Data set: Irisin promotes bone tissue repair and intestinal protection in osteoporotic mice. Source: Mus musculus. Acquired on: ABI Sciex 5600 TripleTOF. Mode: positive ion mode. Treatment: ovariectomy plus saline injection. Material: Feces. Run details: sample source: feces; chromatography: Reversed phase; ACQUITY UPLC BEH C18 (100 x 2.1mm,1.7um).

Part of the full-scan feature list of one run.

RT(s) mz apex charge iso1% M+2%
74 254.1255 1.4e6 - - -
74 314.0924 1.3e6 - - -
74 139.0753 1.3e6 - - -
74 162.1490 1.3e6 - - -
74 228.0272 1.3e6 - - -
75 268.0935 1.1e7 - - -
75 91.0548 1.0e7 - - -
75 121.0650 7.5e6 - - -
75 95.0496 6.1e6 - - -
75 172.0606 4.1e6 - - -
75 371.1453 4.0e6 - - -
75 385.1612 3.6e6 - - -
75 240.1096 3.1e6 - - -
75 266.1602 2.8e6 - - -
75 107.0494 2.7e6 - - -
75 367.1507 2.6e6 - - -
75 274.1402 2.6e6 - - -
75 183.0772 1.8e6 - - -
75 128.0194 1.4e6 - - -
75 117.0742 1.4e6 - - -
75 303.1664 1.3e6 - - -
75 101.0312 1.1e6 - - -
75 77.0392 1.0e6 - - -
75 168.0767 1.0e6 - - -
76 226.1553 7.5e6 - - -
76 233.1499 7.0e6 - - -
76 205.1187 4.5e6 - - -
76 247.1374 2.0e6 - - -
76 94.0455 1.9e6 - - -
76 193.0974 1.8e6 - - -
76 271.0930 1.8e6 - - -
76 82.0144 1.7e6 - - -
76 158.1290 1.5e6 - - -
76 118.0654 1.5e6 - - -
76 208.0831 1.3e6 - - -
76 248.1326 9.7e5 - - -
76 217.0645 9.7e5 - - -
76 172.1083 9.8e6 - - -
76 160.1445 3.9e6 - - -
76 236.1496 3.9e6 - - -
76 321.2023 2.0e6 - - -
76 285.1814 1.7e6 - - -
76 300.1448 1.6e6 - - -
76 256.0931 1.2e6 - - -
76 315.1272 1.2e6 - - -
76 259.1657 1.0e6 - - -
77 232.1295 2.1e6 - - -
77 252.0732 2.0e6 - - -
77 337.1513 1.3e6 - - -
77 164.0568 1.2e6 - - -
77 144.1133 1.2e6 - - -
77 124.0759 1.2e6 - - -
77 274.1035 1.2e6 - - -
78 158.0813 7.3e6 - - -
78 221.0922 3.8e6 - - -
78 395.1817 3.5e6 - - -
78 272.1245 3.0e6 - - -
78 346.0914 2.7e6 - - -
78 125.0709 1.2e6 - - -
78 132.0962 7.6e6 - - -
78 314.1238 7.0e6 - - -
78 260.1973 6.0e6 - - -
78 315.1918 2.0e6 - - -
78 422.2500 1.9e6 - - -
78 228.1710 1.9e6 - - -
78 98.0605 1.6e6 - - -
78 276.1564 1.1e6 - - -
79 202.1439 4.3e6 - - -
79 170.0925 1.5e6 - - -
79 258.1240 1.3e6 - - -
79 497.1978 1.2e6 - - -
79 299.0621 1.1e6 - - -
79 298.1401 1.1e6 - - -
80 198.1603 8.4e6 1 12 -
80 175.1079 6.3e6 - - -
80 87.0940 2.9e6 - - -
80 151.0424 1.4e6 - - -
80 203.1028 1.1e6 - - -
80 206.0848 3.5e6 - - -
80 317.1710 3.1e6 - - -
80 272.1607 2.1e6 - - -
80 134.0966 1.5e6 - - -
81 335.1816 2.5e6 - - -
81 268.1407 2.4e6 - - -
81 127.1119 1.8e6 - - -
82 178.0898 6.8e6 - - -
82 198.1127 1.8e6 - - -
82 228.0506 1.0e6 - - -
82 362.0861 9.9e5 - - -
82 219.1342 6.8e6 1 10 -
82 276.1082 6.5e6 - - -
82 86.0943 5.0e6 - - -
82 365.1711 4.6e6 1 22 -
82 196.0970 4.1e6 - - -
82 101.0237 3.4e6 - - -
82 172.1445 1.8e6 - - -
82 243.1165 1.6e6 - - -
82 224.1761 1.4e6 - - -
82 247.0815 1.2e6 - - -
82 80.0501 1.2e6 - - -
